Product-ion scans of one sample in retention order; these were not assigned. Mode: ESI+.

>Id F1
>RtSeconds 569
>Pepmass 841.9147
"mz","Rel. Int."
"158.962","24"
"226.951","136"
"265.960","35"
"304.226","28"
"313.201","27"
"362.927","32"
"430.919","64"
"447.296","24"
"554.367","40"
"566.880","23"
"603.397","23"
"757.497","23"
"783.203","27"
"783.529","28"
"817.209","26"
"836.354","30"
"838.603","24"
"839.553","24"
"839.616","24"
"839.938","94"
"840.271","47"
"841.918","999"

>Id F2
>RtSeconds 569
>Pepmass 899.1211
"mz","Rel. Int."
"87.044","259"
"216.926","136"
"226.952","346"
"261.166","146"
"430.914","140"
"566.896","98"
"841.926","165"
"842.266","156"
"849.596","167"
"855.619","103"
"856.102","118"
"878.596","999"
"879.106","865"
"879.603","636"
"880.113","137"
"880.276","160"
"880.617","248"
"894.739","111"
"895.104","237"
"895.620","117"
"895.698","210"
"899.132","644"

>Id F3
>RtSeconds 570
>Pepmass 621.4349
"mz","Rel. Int."
"117.089","230"
"175.128","153"
"186.123","249"
"216.923","139"
"226.951","273"
"233.191","134"
"247.829","273"
"267.181","182"
"284.883","137"
"305.869","281"
"306.870","185"
"351.214","161"
"352.799","139"
"447.286","209"
"545.369","150"
"573.374","145"
"618.406","217"
"618.750","970"
"619.079","814"
"619.369","999"
"619.428","686"
"619.761","212"

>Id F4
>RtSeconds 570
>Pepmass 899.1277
"mz","Rel. Int."
"87.045","190"
"226.953","320"
"261.168","115"
"422.256","115"
"430.914","185"
"647.406","107"
"827.067","131"
"841.918","242"
"842.252","118"
"878.597","999"
"879.097","829"
"879.595","465"
"880.090","179"
"880.283","166"
"880.620","168"
"880.941","329"
"881.290","140"
"894.663","127"
"895.122","113"
"895.615","127"
"896.690","103"
"899.120","484"

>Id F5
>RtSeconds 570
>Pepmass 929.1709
"mz","Rel. Int."
"158.962","226"
"175.132","302"
"186.125","185"
"216.923","320"
"226.952","999"
"273.202","204"
"313.196","215"
"389.256","234"
"447.287","189"
"487.318","192"
"503.311","238"
"563.384","249"
"677.446","256"
"737.508","479"
"764.854","181"
"795.546","245"
"878.611","238"
"880.604","226"
"901.609","679"
"902.102","430"
"926.593","249"
"929.166","656"

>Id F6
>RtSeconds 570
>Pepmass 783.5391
"mz","Rel. Int."
"203.128","36"
"226.952","142"
"375.214","31"
"399.226","31"
"554.872","36"
"635.426","33"
"709.284","37"
"744.034","34"
"763.336","58"
"763.513","71"
"764.196","179"
"764.524","245"
"764.867","107"
"765.194","92"
"768.287","30"
"779.505","40"
"780.505","37"
"781.540","112"
"781.631","41"
"781.731","31"
"781.868","69"
"783.534","999"

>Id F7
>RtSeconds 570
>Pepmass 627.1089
"mz","Rel. Int."
"81.029","531"
"117.092","656"
"186.127","799"
"215.145","430"
"226.950","999"
"244.163","347"
"247.828","715"
"255.152","501"
"273.181","581"
"286.857","339"
"305.869","405"
"352.903","573"
"430.923","355"
"447.295","506"
"467.313","456"
"563.377","389"
"621.429","430"
"621.765","326"
"622.101","339"
"623.566","435"
"625.339","339"
"625.429","368"

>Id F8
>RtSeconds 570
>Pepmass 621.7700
"mz","Rel. Int."
"101.099","156"
"117.093","191"
"218.923","173"
"226.952","355"
"233.177","173"
"244.170","188"
"247.832","361"
"273.189","153"
"302.207","196"
"331.219","167"
"409.264","326"
"467.314","165"
"496.328","208"
"505.334","144"
"573.362","156"
"618.410","540"
"618.747","788"
"618.879","144"
"619.077","632"
"619.361","999"
"619.414","722"
"619.750","156"

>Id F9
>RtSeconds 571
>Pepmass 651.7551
"mz","Rel. Int."
"158.967","69"
"200.959","39"
"226.948","44"
"320.866","42"
"337.104","817"
"338.109","189"
"339.116","55"
"362.917","36"
"379.920","98"
"515.902","46"
"628.097","68"
"628.433","115"
"628.763","925"
"629.095","999"
"629.430","424"
"629.766","246"
"630.094","80"
"630.429","47"
"637.424","50"
"648.084","65"
"648.435","156"
"649.434","47"

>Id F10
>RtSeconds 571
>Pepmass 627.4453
"mz","Rel. Int."
"81.029","313"
"117.090","756"
"175.134","479"
"213.110","280"
"215.144","343"
"226.951","999"
"233.170","439"
"267.173","372"
"273.188","582"
"302.211","277"
"409.767","350"
"438.293","317"
"447.295","645"
"467.311","398"
"496.335","402"
"505.340","571"
"563.372","619"
"621.461","365"
"625.421","321"
"627.449","535"

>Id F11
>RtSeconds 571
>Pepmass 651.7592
"mz","Rel. Int."
"158.962","83"
"184.890","64"
"226.949","126"
"337.106","999"
"338.107","255"
"362.934","52"
"586.970","51"
"596.204","52"
"628.086","68"
"628.765","704"
"629.096","863"
"629.425","576"
"629.768","279"
"630.104","116"
"630.433","58"
"637.452","55"
"648.386","58"
"648.438","164"
"648.968","50"
"649.111","50"
"649.415","92"
"649.443","77"

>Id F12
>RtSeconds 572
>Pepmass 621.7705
"mz","Rel. Int."
"81.033","208"
"117.089","219"
"158.966","259"
"175.135","145"
"215.146","184"
"226.951","331"
"233.174","163"
"247.835","313"
"248.161","236"
"273.189","140"
"351.232","133"
"371.246","168"
"380.244","145"
"429.280","124"
"438.291","380"
"466.300","180"
"467.302","208"
"618.737","562"
"619.072","357"
"619.369","999"
"619.420","889"
"620.095","161"

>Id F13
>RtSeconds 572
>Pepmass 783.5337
"mz","Rel. Int."
"87.043","45"
"158.966","44"
"226.951","68"
"362.921","40"
"545.371","29"
"603.413","30"
"698.321","30"
"733.912","34"
"737.992","37"
"738.517","38"
"762.496","31"
"762.586","31"
"764.178","74"
"764.230","67"
"764.527","111"
"764.860","109"
"765.200","44"
"771.023","30"
"780.533","33"
"781.547","73"
"781.875","96"
"783.534","999"

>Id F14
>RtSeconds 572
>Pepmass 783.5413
"mz","Rel. Int."
"87.044","31"
"226.950","53"
"267.180","54"
"325.219","30"
"592.812","46"
"720.661","42"
"759.391","32"
"763.508","45"
"764.193","188"
"764.524","125"
"764.863","75"
"765.549","37"
"779.487","32"
"779.527","40"
"780.186","32"
"780.356","40"
"780.514","68"
"781.210","56"
"781.487","45"
"781.526","45"
"781.872","79"
"783.536","999"

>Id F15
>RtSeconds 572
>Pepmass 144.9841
"mz","Rel. Int."
"121.966","999"
"131.962","196"
"144.982","250"

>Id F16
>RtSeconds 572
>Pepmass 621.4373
"mz","Rel. Int."
"81.032","213"
"99.082","223"
"226.952","152"
"247.826","353"
"267.178","148"
"273.186","104"
"352.801","118"
"371.244","122"
"371.740","150"
"372.242","144"
"389.254","205"
"409.269","170"
"438.286","164"
"466.813","128"
"496.836","112"
"505.332","160"
"554.378","165"
"583.885","150"
"618.424","124"
"618.746","422"
"619.082","497"
"619.372","999"

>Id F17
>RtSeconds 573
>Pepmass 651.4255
"mz","Rel. Int."
"158.964","86"
"226.949","91"
"243.947","56"
"337.042","47"
"337.105","989"
"338.107","170"
"409.777","56"
"623.842","46"
"628.091","54"
"628.420","107"
"628.761","939"
"628.971","139"
"629.099","999"
"629.434","779"
"629.753","177"
"630.105","190"
"630.469","46"
"636.412","56"
"648.096","86"
"648.411","94"
"648.461","87"
"649.447","158"

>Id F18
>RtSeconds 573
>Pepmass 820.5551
"mz","Rel. Int."
"158.963","79"
"206.141","47"
"226.951","208"
"362.926","53"
"420.883","62"
"430.923","56"
"515.897","69"
"582.836","71"
"764.206","80"
"764.527","87"
"764.866","75"
"765.208","61"
"785.524","51"
"786.021","69"
"797.561","112"
"798.055","101"
"816.538","68"
"817.527","55"
"817.578","67"
"818.092","46"
"818.599","97"
"820.555","999"

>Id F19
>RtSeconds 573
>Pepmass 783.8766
"mz","Rel. Int."
"101.095","49"
"115.075","36"
"145.088","48"
"187.040","36"
"216.927","96"
"325.227","39"
"351.227","37"
"362.933","42"
"430.912","45"
"447.295","57"
"515.893","46"
"698.437","47"
"764.179","111"
"764.531","117"
"764.865","53"
"765.203","36"
"779.517","39"
"781.534","54"
"781.871","97"
"782.015","52"
"782.221","76"
"783.874","999"

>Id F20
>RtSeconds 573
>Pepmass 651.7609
"mz","Rel. Int."
"226.950","154"
"276.946","49"
"337.104","999"
"338.105","259"
"628.428","60"
"628.573","51"
"628.691","79"
"628.765","619"
"628.911","47"
"629.098","836"
"629.434","489"
"629.756","225"
"630.115","78"
"637.423","72"
"647.938","54"
"648.121","92"
"648.374","139"
"648.439","181"
"648.783","125"
"649.305","50"
"649.373","77"
"649.450","98"

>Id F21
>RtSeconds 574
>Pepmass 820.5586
"mz","Rel. Int."
"158.965","98"
"215.160","35"
"226.950","172"
"256.165","33"
"353.227","34"
"409.790","34"
"464.047","34"
"464.977","40"
"764.536","40"
"764.860","83"
"768.518","47"
"786.017","67"
"797.344","32"
"797.550","107"
"798.060","62"
"799.049","70"
"816.581","36"
"817.573","40"
"817.710","32"
"818.086","89"
"818.588","115"
"820.555","999"

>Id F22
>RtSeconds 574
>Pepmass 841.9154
"mz","Rel. Int."
"157.118","29"
"158.962","66"
"226.950","187"
"362.928","93"
"430.916","68"
"566.901","31"
"702.859","32"
"783.189","37"
"783.542","56"
"783.878","64"
"784.537","41"
"795.550","32"
"821.068","32"
"838.076","30"
"838.163","39"
"838.364","31"
"838.576","40"
"839.571","40"
"839.921","33"
"840.269","70"
"840.366","34"
"841.918","999"

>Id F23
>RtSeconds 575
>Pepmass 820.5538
"mz","Rel. Int."
"87.044","53"
"90.978","42"
"157.121","38"
"158.962","58"
"216.926","51"
"226.951","159"
"355.137","31"
"362.924","33"
"430.914","41"
"515.892","36"
"518.160","31"
"533.358","31"
"632.993","36"
"785.551","37"
"797.552","79"
"798.052","65"
"798.553","30"
"817.070","32"
"818.079","102"
"818.360","30"
"818.587","82"
"820.555","999"

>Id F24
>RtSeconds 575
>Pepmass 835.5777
"mz","Rel. Int."
"101.097","62"
"158.963","223"
"226.952","544"
"233.173","62"
"345.233","65"
"362.922","187"
"363.923","97"
"409.271","79"
"430.915","152"
"438.293","127"
"447.287","65"
"467.804","62"
"498.909","94"
"525.879","70"
"554.876","166"
"566.884","66"
"670.972","87"
"782.869","127"
"783.540","108"
"783.878","104"
"795.553","65"
"835.578","999"

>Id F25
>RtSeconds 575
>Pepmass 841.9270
"mz","Rel. Int."
"158.965","25"
"200.952","24"
"226.952","194"
"294.935","23"
"362.925","62"
"430.908","51"
"554.881","49"
"641.434","33"
"699.482","21"
"702.888","21"
"770.829","21"
"782.858","27"
"783.184","42"
"783.542","36"
"783.850","29"
"783.889","22"
"784.212","26"
"795.555","30"
"836.100","27"
"839.936","51"
"840.266","57"
"841.916","999"

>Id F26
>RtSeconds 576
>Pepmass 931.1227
"mz","Rel. Int."
"87.044","38"
"216.926","42"
"226.951","77"
"362.931","45"
"389.253","24"
"430.913","20"
"737.509","27"
"843.566","21"
"853.597","21"
"880.256","22"
"880.621","23"
"902.100","23"
"907.620","97"
"908.122","78"
"908.618","54"
"909.127","36"
"927.639","20"
"927.703","21"
"928.130","102"
"928.642","82"
"929.164","133"
"931.125","999"

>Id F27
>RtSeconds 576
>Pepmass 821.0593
"mz","Rel. Int."
"90.977","44"
"158.961","57"
"196.105","44"
"216.921","61"
"226.951","184"
"284.906","41"
"346.785","43"
"362.930","65"
"447.917","47"
"764.864","57"
"785.525","44"
"786.531","51"
"792.032","63"
"797.543","44"
"798.053","101"
"798.552","52"
"799.534","44"
"800.550","41"
"818.074","93"
"818.587","121"
"819.092","45"
"821.058","999"

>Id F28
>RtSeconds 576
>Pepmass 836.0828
"mz","Rel. Int."
"157.125","80"
"158.964","108"
"175.134","73"
"226.950","640"
"233.176","90"
"244.165","73"
"294.943","82"
"362.928","130"
"389.263","73"
"409.278","83"
"430.912","157"
"447.290","86"
"467.308","80"
"498.889","103"
"554.369","128"
"566.903","74"
"782.841","89"
"783.190","87"
"783.539","73"
"783.889","90"
"834.565","96"
"836.080","999"

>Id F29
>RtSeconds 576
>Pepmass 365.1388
"mz","Rel. Int."
"90.976","66"
"91.982","12"
"158.964","149"
"160.963","6"
"161.020","6"
"184.890","8"
"225.778","10"
"226.953","128"
"227.951","18"
"228.966","8"
"230.992","8"
"243.105","12"
"244.101","19"
"298.978","10"
"303.006","10"
"322.965","9"
"363.138","8"
"363.170","10"
"363.253","37"
"363.287","9"
"363.428","8"
"365.136","999"

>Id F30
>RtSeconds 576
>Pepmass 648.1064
"mz","Rel. Int."
"120.984","61"
"137.103","69"
"158.964","73"
"177.092","57"
"200.953","61"
"226.952","160"
"252.881","74"
"311.925","57"
"337.103","817"
"338.105","202"
"379.904","55"
"443.921","71"
"590.061","58"
"608.338","55"
"611.383","55"
"628.655","65"
"628.766","534"
"629.098","560"
"629.433","221"
"629.769","147"
"646.425","176"
"648.105","999"

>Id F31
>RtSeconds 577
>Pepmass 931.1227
"mz","Rel. Int."
"87.043","41"
"178.133","12"
"203.127","15"
"216.923","26"
"218.923","16"
"226.950","51"
"252.876","15"
"362.923","13"
"389.248","16"
"694.830","12"
"737.499","12"
"792.612","12"
"880.264","12"
"880.934","16"
"907.614","68"
"908.114","103"
"908.618","49"
"909.123","30"
"928.144","45"
"928.644","42"
"929.156","45"
"931.122","999"

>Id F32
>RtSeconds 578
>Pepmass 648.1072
"mz","Rel. Int."
"90.978","41"
"125.983","23"
"158.967","37"
"186.123","44"
"226.955","87"
"238.952","23"
"247.816","26"
"298.961","23"
"305.873","34"
"331.196","31"
"337.104","309"
"338.112","44"
"622.368","26"
"628.095","47"
"628.757","61"
"629.095","119"
"629.443","73"
"629.770","31"
"645.172","30"
"646.111","24"
"646.429","89"
"648.111","999"

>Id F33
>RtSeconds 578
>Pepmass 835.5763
"mz","Rel. Int."
"99.085","54"
"117.090","51"
"158.963","201"
"200.952","48"
"226.950","550"
"233.178","44"
"271.154","52"
"362.926","81"
"389.247","51"
"430.916","77"
"438.271","50"
"496.328","69"
"498.901","113"
"545.371","45"
"566.879","80"
"583.385","47"
"702.885","49"
"713.971","47"
"783.533","120"
"784.539","43"
"833.574","64"
"835.580","999"

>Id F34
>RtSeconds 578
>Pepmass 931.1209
"mz","Rel. Int."
"87.044","23"
"158.965","12"
"175.132","8"
"226.949","18"
"430.910","13"
"624.860","12"
"863.940","8"
"878.587","22"
"879.097","13"
"880.947","18"
"885.106","12"
"902.083","11"
"907.618","55"
"908.120","65"
"908.624","28"
"909.125","12"
"928.149","81"
"928.646","61"
"928.965","11"
"929.159","75"
"929.564","11"
"931.123","999"

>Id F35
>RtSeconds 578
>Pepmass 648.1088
"mz","Rel. Int."
"175.133","22"
"184.891","21"
"226.947","72"
"305.254","20"
"320.884","19"
"337.104","324"
"338.109","32"
"487.323","24"
"611.409","31"
"628.409","21"
"628.758","48"
"629.094","66"
"629.426","71"
"633.365","19"
"644.225","20"
"646.436","52"
"646.536","21"
"648.106","999"

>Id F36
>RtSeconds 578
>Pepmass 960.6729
"mz","Rel. Int."
"90.979","28"
"226.951","133"
"229.142","27"
"313.006","29"
"362.921","31"
"420.881","37"
"556.859","28"
"647.800","26"
"908.097","32"
"908.603","28"
"930.624","278"
"931.125","331"
"931.625","226"
"932.143","100"
"932.660","66"
"933.132","26"
"957.138","26"
"957.333","27"
"957.683","61"
"958.189","106"
"958.677","50"
"960.667","999"

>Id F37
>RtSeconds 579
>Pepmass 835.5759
"mz","Rel. Int."
"81.030","54"
"99.082","57"
"158.964","71"
"226.950","473"
"252.878","57"
"294.942","78"
"306.199","55"
"362.914","95"
"409.769","65"
"430.915","191"
"438.283","94"
"467.310","51"
"496.328","49"
"498.890","67"
"583.401","65"
"702.877","62"
"783.539","113"
"783.879","171"
"784.888","100"
"833.108","53"
"833.594","58"
"835.581","999"

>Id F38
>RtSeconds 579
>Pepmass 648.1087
"mz","Rel. Int."
"99.083","16"
"157.108","16"
"158.966","20"
"226.953","24"
"247.161","22"
"247.829","22"
"306.192","14"
"325.221","14"
"337.104","174"
"338.109","50"
"348.001","14"
"389.254","16"
"429.300","15"
"604.643","15"
"618.514","25"
"628.090","21"
"628.415","19"
"628.767","28"
"641.103","16"
"646.424","32"
"646.463","32"
"648.108","999"

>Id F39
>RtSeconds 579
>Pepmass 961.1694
"mz","Rel. Int."
"158.962","62"
"226.856","23"
"226.952","141"
"302.836","23"
"337.101","23"
"354.893","23"
"526.831","24"
"624.858","26"
"679.471","21"
"930.621","156"
"931.124","220"
"931.622","142"
"932.139","41"
"932.623","37"
"957.327","24"
"957.681","41"
"958.011","30"
"958.182","54"
"958.708","38"
"959.194","39"
"959.653","245"
"961.171","999"

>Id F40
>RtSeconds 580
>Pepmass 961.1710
"mz","Rel. Int."
"216.924","32"
"226.954","80"
"331.205","21"
"362.923","24"
"430.910","42"
"907.625","27"
"930.626","154"
"931.119","178"
"931.631","64"
"932.156","50"
"932.256","19"
"932.627","31"
"932.766","20"
"937.973","26"
"957.000","25"
"957.181","23"
"958.190","29"
"958.366","19"
"958.695","47"
"959.172","23"
"959.653","259"
"961.166","999"

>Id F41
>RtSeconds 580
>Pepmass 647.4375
"mz","Rel. Int."
"106.974","38"
"117.089","47"
"157.121","38"
"166.122","39"
"226.952","89"
"244.177","44"
"285.854","39"
"337.105","432"
"371.238","47"
"445.268","39"
"447.292","47"
"495.321","49"
"604.781","41"
"628.091","58"
"628.749","48"
"632.939","46"
"634.059","41"
"644.971","38"
"645.768","45"
"647.433","999"

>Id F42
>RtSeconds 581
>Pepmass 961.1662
"mz","Rel. Int."
"158.961","13"
"216.922","16"
"226.950","38"
"227.955","14"
"337.107","18"
"505.341","12"
"677.458","12"
"930.623","93"
"931.129","79"
"931.639","50"
"932.154","28"
"956.977","12"
"957.677","16"
"957.968","15"
"958.012","15"
"958.193","50"
"958.320","12"
"958.683","37"
"959.179","31"
"959.368","12"
"959.656","156"
"961.171","999"

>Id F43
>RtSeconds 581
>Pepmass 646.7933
"mz","Rel. Int."
"81.030","199"
"175.133","305"
"226.949","291"
"241.101","169"
"267.176","199"
"267.845","142"
"331.214","128"
"337.105","999"
"351.223","152"
"372.244","131"
"389.248","169"
"448.287","142"
"505.317","152"
"577.827","155"
"646.794","250"

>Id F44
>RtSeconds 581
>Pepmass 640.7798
"mz","Rel. Int."
"117.091","152"
"158.967","216"
"226.950","145"
"244.165","129"
"248.160","145"
"273.186","174"
"336.924","139"
"351.220","142"
"429.296","139"
"467.301","126"
"574.422","126"
"636.949","234"
"637.185","676"
"637.433","668"
"637.596","152"
"637.693","618"
"637.937","583"
"638.086","999"
"638.183","294"
"638.427","770"
"638.762","778"
"639.093","287"

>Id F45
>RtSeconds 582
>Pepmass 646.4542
"mz","Rel. Int."
"101.096","448"
"117.089","525"
"244.165","458"
"247.829","338"
"267.174","599"
"325.219","281"
"337.107","999"
"364.250","291"
"389.247","484"
"438.293","359"
"445.283","333"
"447.297","390"
"495.821","328"
"505.343","786"
"641.133","312"
"644.433","390"

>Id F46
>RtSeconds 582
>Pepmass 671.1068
"mz","Rel. Int."
"90.979","80"
"109.132","72"
"158.963","180"
"161.035","84"
"162.996","100"
"226.948","356"
"322.207","70"
"362.934","94"
"365.134","70"
"395.915","74"
"430.911","106"
"530.859","72"
"647.432","119"
"647.763","168"
"648.110","999"
"648.441","948"
"648.723","150"
"648.778","514"
"649.117","340"
"649.452","133"
"667.447","92"
"669.434","465"

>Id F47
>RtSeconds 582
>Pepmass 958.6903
"mz","Rel. Int."
"158.963","293"
"216.918","211"
"226.951","999"
"243.943","235"
"244.158","226"
"254.880","255"
"362.929","485"
"387.239","226"
"583.886","226"
"679.465","355"
"735.500","264"
"737.493","351"
"795.550","283"
"880.182","264"
"923.006","221"
"930.622","788"
"931.118","399"
"937.974","298"
"949.701","226"
"955.616","216"
"956.618","399"
"958.695","629"

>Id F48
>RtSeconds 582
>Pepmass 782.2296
"mz","Rel. Int."
"117.093","315"
"158.968","527"
"200.951","609"
"226.952","814"
"282.303","315"
"313.201","520"
"320.875","294"
"325.224","301"
"380.248","322"
"389.237","397"
"583.889","322"
"762.508","540"
"763.833","294"
"764.855","287"
"778.348","287"
"778.516","308"
"779.514","848"
"782.227","999"

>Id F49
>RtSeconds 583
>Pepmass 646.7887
"mz","Rel. Int."
"81.032","129"
"87.045","166"
"99.081","226"
"117.091","250"
"305.873","149"
"337.106","999"
"338.102","135"
"389.256","123"
"467.312","163"
"505.329","192"
"563.382","123"
"621.439","143"
"641.119","143"
"646.783","198"

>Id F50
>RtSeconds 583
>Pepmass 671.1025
"mz","Rel. Int."
"90.976","51"
"107.970","45"
"184.891","51"
"226.952","109"
"273.183","74"
"297.003","50"
"336.939","59"
"352.902","39"
"362.927","79"
"400.899","40"
"632.598","45"
"647.429","79"
"648.109","517"
"648.446","999"
"648.777","499"
"649.127","169"
"649.450","50"
"667.716","39"
"667.804","45"
"668.097","39"
"668.554","53"
"669.424","425"

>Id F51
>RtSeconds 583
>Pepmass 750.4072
"mz","Rel. Int."
"158.965","77"
"219.095","70"
"226.953","200"
"243.941","84"
"285.062","55"
"331.147","124"
"362.928","166"
"447.901","58"
"471.148","67"
"491.241","63"
"537.702","56"
"693.348","131"
"694.369","57"
"695.352","120"
"696.349","112"
"709.381","999"
"710.384","387"
"711.378","533"
"712.382","212"
"747.497","142"
"748.493","142"
"748.820","80"

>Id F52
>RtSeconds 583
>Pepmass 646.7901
"mz","Rel. Int."
"81.032","233"
"117.091","406"
"157.125","192"
"186.123","203"
"215.142","372"
"226.950","173"
"247.828","303"
"248.168","335"
"267.174","185"
"306.211","192"
"337.106","999"
"344.894","265"
"363.910","251"
"383.266","192"
"389.253","194"
"438.285","162"
"438.797","187"
"467.307","166"
"505.325","217"
"603.422","185"
"628.768","155"

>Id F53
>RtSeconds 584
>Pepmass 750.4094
"mz","Rel. Int."
"215.145","51"
"216.921","61"
"219.096","66"
"315.058","38"
"353.232","43"
"387.202","61"
"430.912","47"
"517.175","40"
"631.430","81"
"648.111","65"
"648.799","40"
"693.349","146"
"694.359","79"
"695.351","61"
"709.381","999"
"710.386","458"
"711.385","559"
"712.382","296"
"725.157","37"
"747.492","66"
"747.550","44"
"748.511","46"

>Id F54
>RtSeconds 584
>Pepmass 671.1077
"mz","Rel. Int."
"158.962","205"
"226.949","139"
"265.964","50"
"337.100","71"
"362.925","62"
"640.408","55"
"647.430","94"
"647.764","82"
"648.108","943"
"648.445","999"
"648.783","460"
"649.111","162"
"649.434","153"
"649.776","87"
"657.713","63"
"664.730","65"
"667.462","51"
"667.795","126"
"668.440","47"
"668.545","56"
"668.797","49"
"669.434","308"

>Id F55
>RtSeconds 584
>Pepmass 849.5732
"mz","Rel. Int."
"115.072","77"
"158.969","148"
"200.949","57"
"216.918","91"
"226.952","216"
"233.170","55"
"362.940","75"
"430.914","115"
"475.002","66"
"547.856","58"
"648.124","89"
"682.473","64"
"699.671","60"
"805.540","76"
"815.035","79"
"816.048","85"
"827.578","70"
"845.591","126"
"847.104","66"
"847.251","91"
"847.608","85"
"849.575","999"

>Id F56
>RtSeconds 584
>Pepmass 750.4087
"mz","Rel. Int."
"226.952","110"
"447.898","34"
"653.312","40"
"693.348","90"
"694.354","51"
"695.349","70"
"696.344","45"
"709.246","41"
"709.381","999"
"710.387","457"
"711.382","631"
"712.377","217"
"725.152","39"
"747.490","113"
"747.627","35"
"748.517","61"

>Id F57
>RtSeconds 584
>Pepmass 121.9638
"mz","Rel. Int."
"98.953","51"
"121.965","999"

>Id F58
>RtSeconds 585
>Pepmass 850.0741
"mz","Rel. Int."
"90.978","58"
"105.088","49"
"157.124","48"
"158.962","63"
"226.951","174"
"240.985","65"
"243.938","55"
"362.932","46"
"594.402","47"
"783.854","51"
"784.520","82"
"784.559","54"
"811.751","71"
"814.521","48"
"815.555","50"
"826.569","88"
"827.070","53"
"827.589","75"
"847.068","75"
"847.575","104"
"848.118","71"
"850.077","999"

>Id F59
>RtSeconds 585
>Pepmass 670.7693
"mz","Rel. Int."
"81.071","53"
"158.963","68"
"226.948","113"
"337.108","45"
"363.926","66"
"617.920","55"
"646.426","62"
"647.432","155"
"647.774","57"
"648.107","920"
"648.440","999"
"648.610","65"
"648.784","575"
"649.108","209"
"649.442","102"
"649.786","81"
"650.124","48"
"653.688","47"
"667.110","56"
"667.460","46"
"667.781","86"
"668.455","63"

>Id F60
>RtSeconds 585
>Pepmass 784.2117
"mz","Rel. Int."
"158.965","19"
"186.123","16"
"215.148","30"
"226.950","46"
"267.174","18"
"305.876","16"
"389.251","16"
"438.296","22"
"448.303","18"
"496.838","16"
"505.335","25"
"525.343","20"
"679.466","16"
"699.469","16"
"781.884","80"
"782.224","106"
"782.302","17"
"782.548","47"
"782.668","23"
"784.211","999"

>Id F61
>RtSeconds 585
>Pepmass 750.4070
"mz","Rel. Int."
"87.045","33"
"90.976","37"
"158.961","37"
"226.953","119"
"307.699","32"
"331.147","65"
"387.212","69"
"447.909","32"
"632.435","53"
"693.352","99"
"694.358","92"
"695.345","102"
"709.380","999"
"710.387","557"
"711.382","437"
"712.379","251"
"713.347","36"
"713.387","35"
"747.488","38"

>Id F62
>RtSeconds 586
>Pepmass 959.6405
"mz","Rel. Int."
"226.953","188"
"271.152","47"
"337.100","45"
"389.266","72"
"447.294","66"
"505.337","67"
"561.360","58"
"621.417","86"
"737.491","60"
"795.553","71"
"853.600","62"
"911.628","46"
"930.632","53"
"936.634","87"
"937.142","122"
"937.646","68"
"938.144","58"
"957.148","54"
"957.650","93"
"957.977","72"
"958.116","47"
"959.644","999"

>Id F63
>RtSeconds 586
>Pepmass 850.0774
"mz","Rel. Int."
"175.953","46"
"177.084","42"
"226.954","148"
"498.887","44"
"509.164","39"
"574.410","62"
"719.854","55"
"747.469","43"
"815.542","53"
"816.035","41"
"827.073","152"
"827.584","61"
"828.563","38"
"845.099","48"
"847.093","107"
"847.234","60"
"847.407","38"
"847.602","41"
"847.673","70"
"848.116","61"
"848.572","62"
"850.076","999"

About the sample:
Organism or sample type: Homo sapiens
Instrument: maXis
Preparation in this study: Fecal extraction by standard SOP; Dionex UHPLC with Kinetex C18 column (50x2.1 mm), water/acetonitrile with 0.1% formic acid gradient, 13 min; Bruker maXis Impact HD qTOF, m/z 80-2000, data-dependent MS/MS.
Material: feces
Dataset: Danone fermentation study
Accession: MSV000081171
